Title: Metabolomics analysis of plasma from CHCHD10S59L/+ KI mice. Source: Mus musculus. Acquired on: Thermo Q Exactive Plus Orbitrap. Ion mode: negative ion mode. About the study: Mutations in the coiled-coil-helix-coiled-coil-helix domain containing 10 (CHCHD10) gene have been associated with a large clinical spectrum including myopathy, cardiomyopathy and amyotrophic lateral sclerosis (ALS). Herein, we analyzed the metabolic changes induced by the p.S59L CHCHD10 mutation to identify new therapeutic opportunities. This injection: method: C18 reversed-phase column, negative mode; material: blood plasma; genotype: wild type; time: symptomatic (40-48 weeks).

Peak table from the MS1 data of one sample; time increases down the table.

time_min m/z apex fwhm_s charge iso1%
12.36 340.250 5.3e5 5 1 25
12.36 512.269 1.1e6 6 1 31
12.37 383.242 5.2e5 3 1 19
12.37 525.321 3.0e5 3 1 31
12.37 117.918 9.8e5 5 - -
12.37 255.197 3.1e5 7 1 22
12.37 503.339 3.1e5 3 1 37
12.37 238.932 2.4e5 46 - -
12.38 457.333 7.5e5 3 1 34
12.38 393.250 5.0e5 3 1 23
12.39 114.933 5.5e5 29 - -
12.40 343.269 2.9e5 3 - -
12.40 118.926 2.9e5 5 - -
12.40 445.258 2.3e5 3 - -
12.40 602.311 2.2e5 5 - -
12.40 377.270 1.1e6 3 1 28
12.40 337.239 5.3e5 7 1 29
12.40 313.181 4.4e5 3 1 21
12.40 337.200 2.2e5 12 1 21
12.40 307.190 1.2e6 3 1 18
12.40 344.281 4.8e5 4 1 24
12.40 375.177 3.6e5 3 1 21
12.40 330.221 2.4e5 5 - -
12.41 117.918 9.6e5 3 - -
12.42 378.227 3.1e5 3 - -
12.43 417.229 1.2e6 3 1 31
12.43 485.216 2.5e5 2 1 28
12.44 555.216 4.1e5 3 1 32
12.44 176.960 2.0e5 60 - -
12.44 385.200 1.1e6 3 1 26
12.44 291.161 5.3e5 5 1 17
12.44 453.188 4.0e5 2 1 25
12.44 361.239 2.1e5 7 1 27
12.45 118.926 3.1e5 5 - -
12.46 250.145 9.8e5 3 1 15
12.46 117.918 8.6e5 1 - -
12.46 405.229 3.2e5 3 - -
12.46 323.223 2.5e5 5 - -
12.47 372.902 3.0e5 45 - -
12.47 260.917 2.3e5 67 - -
12.48 267.197 5.8e5 5 - -
12.48 309.102 3.1e5 12 - -
12.48 114.989 2.1e5 32 - -
12.49 483.306 2.6e5 3 1 27
12.50 339.216 6.0e5 7 - -
12.50 399.218 3.5e5 3 1 34
12.50 461.214 3.3e5 3 1 18
12.50 393.227 9.1e5 3 1 19
12.50 389.270 3.6e5 3 1 32
12.50 718.248 3.0e5 7 - -
12.50 312.255 2.6e5 3 1 28
12.51 501.301 2.2e5 3 - -
12.53 650.260 6.8e5 7 1 41
12.53 118.926 3.0e5 6 - -
12.53 359.223 2.8e5 5 - -
12.55 644.243 1.9e5 6 - -
12.55 445.150 4.3e5 22 - -
12.55 407.203 2.4e5 6 - -
12.55 243.160 2.2e5 4 - -
12.55 513.137 2.1e5 23 - -
12.55 311.180 2.1e5 17 - -
12.55 345.110 2.0e5 3 - -
12.56 417.287 2.2e5 3 1 33
12.56 100.925 3.1e5 24 - -
12.56 281.213 2.5e5 7 - -
12.56 443.302 2.0e5 8 1 33
12.57 415.271 4.1e5 5 1 26
12.57 339.254 3.3e5 3 1 27
12.57 267.197 8.0e5 3 1 19
12.57 337.239 5.7e5 3 1 27
12.57 499.191 5.3e5 3 1 29
12.57 297.207 3.5e5 3 1 20
12.57 425.186 3.0e5 4 1 24
12.57 567.178 2.8e5 3 - -
12.57 493.174 2.7e5 3 1 19
12.57 279.127 2.6e5 17 - -
12.57 378.165 2.6e5 21 - -
12.59 407.242 2.5e5 4 1 20
12.59 385.260 8.3e5 4 1 26
12.59 582.342 7.4e5 6 1 36
12.59 261.044 5.5e5 30 - -
12.60 397.308 3.3e5 5 1 26
12.61 117.918 9.9e5 9 - -
12.62 355.250 2.3e5 5 1 27
12.62 423.171 2.9e5 8 - -
12.63 497.175 2.5e5 8 - -
12.63 270.216 2.0e5 3 - -
12.63 512.298 2.0e5 5 1 25
12.63 431.244 4.6e5 3 1 27
12.63 100.925 2.9e5 9 - -
12.63 491.158 1.9e5 8 1 30
12.64 429.187 9.5e5 5 1 20
12.64 304.084 3.4e5 10 - -
12.64 335.060 4.1e5 11 1 22
12.64 580.257 3.4e5 8 1 37
12.64 175.959 4.5e5 139 - -
12.64 299.920 2.0e5 5 - -
12.65 117.918 1.1e6 2 - -
12.65 237.100 2.7e5 10 - -
12.66 317.212 1.0e6 3 1 27
12.66 315.197 3.5e5 3 1 25
12.67 498.290 5.8e5 6 1 33
12.67 481.365 2.6e5 3 1 32
12.68 117.918 1.0e6 4 - -
12.69 339.216 3.3e5 3 1 17
12.69 401.194 3.2e5 2 1 29
12.69 407.204 1.9e5 3 - -
12.69 333.205 1.2e6 3 1 18
12.69 341.213 1.0e6 3 1 24
12.69 396.891 3.6e5 74 - -
12.69 619.290 3.4e5 28 - -
12.69 545.277 4.5e5 5 - -
12.69 315.254 3.7e5 4 1 23
12.72 437.291 7.4e5 3 1 29
12.72 328.904 3.4e5 76 - -
12.73 650.869 2.6e5 36 - -
12.73 588.898 3.3e5 29 - -
12.73 117.918 1.0e6 3 - -
12.73 304.914 4.7e5 75 - -
12.73 178.948 2.8e5 120 - -
12.75 321.204 4.2e5 3 - -
12.75 269.213 1.1e6 3 1 19
12.76 411.216 1.1e6 3 1 26
12.76 479.203 3.7e5 3 1 31
12.77 315.057 6.5e5 3 1 17
12.77 523.191 1.1e6 3 1 24
12.77 449.186 5.8e5 3 1 24
12.77 517.174 4.5e5 3 1 33
12.77 661.446 3.7e5 2 1 51
12.77 377.187 3.3e5 3 1 23
12.77 586.316 4.5e5 5 1 27
12.77 591.178 4.4e5 3 1 33
12.77 301.218 3.0e5 3 1 20
12.77 419.154 3.0e5 2 1 26
12.77 585.161 2.7e5 3 1 32
12.77 639.463 2.0e5 2 1 46
12.78 459.146 1.9e5 2 - -
12.78 255.197 3.4e5 3 - -
12.79 271.228 1.1e6 3 - -
12.79 117.918 9.7e5 1 - -
12.80 373.177 1.9e5 4 - -
12.81 117.918 1.0e6 1 - -
12.81 527.261 9.3e5 3 1 33
12.81 445.260 5.5e5 3 1 32
12.81 595.249 4.7e5 3 1 24
12.81 305.189 3.8e5 3 1 21
12.81 521.244 2.8e5 2 1 25
12.81 562.316 2.3e5 5 - -
12.81 229.181 2.3e5 13 - -
12.81 311.202 2.2e5 2 1 20
12.81 279.001 2.5e5 7 - -
12.82 281.143 4.3e5 13 - -
12.83 385.260 7.0e5 3 1 23
12.83 580.288 3.4e5 7 1 31
12.83 513.303 5.5e5 6 1 17
12.83 277.004 4.4e5 6 - -
12.85 501.207 2.5e5 4 - -
12.86 431.244 2.6e5 3 1 29
12.86 117.918 1.0e6 1 - -
12.86 431.203 6.2e5 5 - -
12.86 477.250 2.1e5 3 1 43
12.88 433.219 7.0e5 4 1 23
12.88 561.271 6.3e5 2 1 34
12.88 455.317 5.2e5 5 1 42
12.88 539.319 3.4e5 6 - -
12.88 425.186 2.1e5 5 1 27
12.88 523.305 2.1e5 3 - -
12.89 499.191 2.7e5 4 1 22
12.89 283.228 3.3e5 7 - -
12.89 314.234 2.2e5 4 1 24
12.90 387.182 7.1e5 6 1 27
12.90 285.244 5.5e5 4 1 21
12.90 299.096 4.7e5 3 1 16
12.91 185.118 4.8e5 15 - -
12.91 332.115 3.7e5 7 - -
12.91 414.323 1.9e5 5 - -
12.92 475.307 7.9e5 3 1 31
12.92 429.301 7.0e5 3 1 36
12.92 271.228 1.2e6 3 1 18
12.92 497.289 3.8e5 3 1 29
12.92 339.216 2.0e5 3 - -
12.93 160.976 1.1e6 138 - -
12.93 556.326 8.3e5 5 1 28
12.93 114.989 2.0e5 25 - -
12.93 209.094 2.8e5 12 - -
12.93 117.918 1.2e6 3 - -
12.93 345.244 6.9e5 3 1 27
12.93 114.933 6.7e5 25 - -
12.93 722.291 3.3e5 6 1 36
12.93 265.131 3.3e5 9 - -
12.93 337.200 2.6e5 3 - -
12.93 655.307 2.5e5 5 - -
12.94 269.213 1.1e6 3 1 23
12.94 378.242 2.9e5 9 - -
12.94 389.232 2.9e5 3 1 30
12.94 113.988 5.5e5 140 - -
12.95 654.304 8.3e5 6 - -
12.95 90.932 3.5e5 140 - -
12.95 540.332 2.4e5 38 - -
12.95 362.941 2.4e5 70 - -
